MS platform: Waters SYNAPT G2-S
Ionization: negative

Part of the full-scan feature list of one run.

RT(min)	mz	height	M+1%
0.24	146.937	3.3e2	-
0.30	390.895	1.3e2	-
0.43	241.905	2.0e2	-
0.43	233.930	1.9e2	-
0.70	274.885	6.8e2	-
0.85	142.051	2.5e3	-
0.85	159.030	2.3e3	-
0.85	145.062	1.8e3	-
0.91	218.905	2.1e3	-
0.91	216.034	1.2e3	-
0.91	182.996	5.5e2	-
0.99	341.899	2.6e3	-
0.99	151.887	1.1e3	-
0.99	251.902	7.5e2	-
0.99	147.938	4.7e2	-
0.99	382.970	4.0e2	-
1.04	457.938	2.7e3	-
1.04	148.040	2.7e3	-
1.04	421.000	2.3e3	-
1.04	568.939	1.5e3	-
1.04	228.940	1.5e3	-
1.04	199.941	1.1e3	-
1.04	180.033	1.0e3	-
1.04	403.011	8.5e2	-
1.04	253.919	8.0e2	-
1.04	168.889	7.7e2	-
1.04	270.829	7.2e2	-
1.04	463.102	5.6e2	-
1.04	370.906	4.7e2	-
1.04	206.997	4.0e2	-
1.10	268.995	2.7e3	-
1.10	354.932	2.5e3	-
1.10	442.004	2.4e3	-
1.10	387.016	2.4e3	-
1.10	464.964	2.2e3	-
1.10	151.026	2.1e3	-
1.10	408.998	1.0e3	-
1.10	213.001	1.0e3	-
1.10	270.959	6.9e2	-
1.10	289.935	6.0e2	-
1.10	155.952	5.4e2	-
1.18	173.093	2.7e3	-
1.18	359.097	2.4e3	-
1.18	155.082	1.3e3	-
1.18	343.026	9.9e2	-
1.18	139.040	9.6e2	-
1.18	364.024	6.7e2	-
1.18	210.043	5.9e2	-
1.18	485.084	5.0e2	-
1.24	297.978	2.5e3	-
1.24	301.054	2.4e3	-
1.24	329.086	1.8e3	-
1.24	381.048	1.6e3	-
1.24	215.001	1.4e3	-
1.24	291.016	1.0e3	-
1.24	323.016	8.2e2	-
1.24	248.967	7.9e2	-
1.24	321.083	3.2e2	-
1.32	245.113	2.3e3	-
1.32	418.108	2.2e3	-
1.32	267.095	1.9e3	-
1.32	236.968	1.6e3	-
1.32	257.077	1.3e3	-
1.32	284.087	8.0e2	-
1.32	383.099	5.7e2	-
1.32	252.949	4.8e2	-
1.38	198.040	2.2e3	-
1.38	402.991	7.3e2	-
1.46	123.008	8.4e2	-
1.46	186.929	5.1e2	-
1.46	289.085	4.2e2	-
1.46	168.078	3.5e2	-
1.46	198.916	3.1e2	-
1.52	152.072	1.8e3	-
1.52	317.050	1.8e3	-
1.52	300.986	1.8e3	-
1.52	267.073	1.5e3	-
1.52	280.994	8.7e2	-
1.52	260.978	7.6e2	-
1.52	238.995	6.4e2	-
1.52	210.039	6.4e2	-
1.52	355.090	4.4e2	-
1.57	202.018	2.7e3	-
1.57	141.019	2.0e3	-
1.57	305.026	1.3e3	-
1.57	129.056	1.1e3	-
1.57	250.039	7.7e2	-
1.57	122.061	5.7e2	-
1.57	413.047	4.5e2	-
1.57	184.061	4.1e2	-
1.65	273.061	9.6e2	-
1.65	186.077	7.7e2	-
1.71	187.109	2.3e3	-
1.71	299.033	1.7e3	-
1.71	307.050	1.7e3	-
1.71	287.076	1.6e3	-
1.71	503.068	1.4e3	-
1.71	213.088	1.1e3	-
1.71	440.057	3.2e2	-
1.79	386.998	1.5e3	-
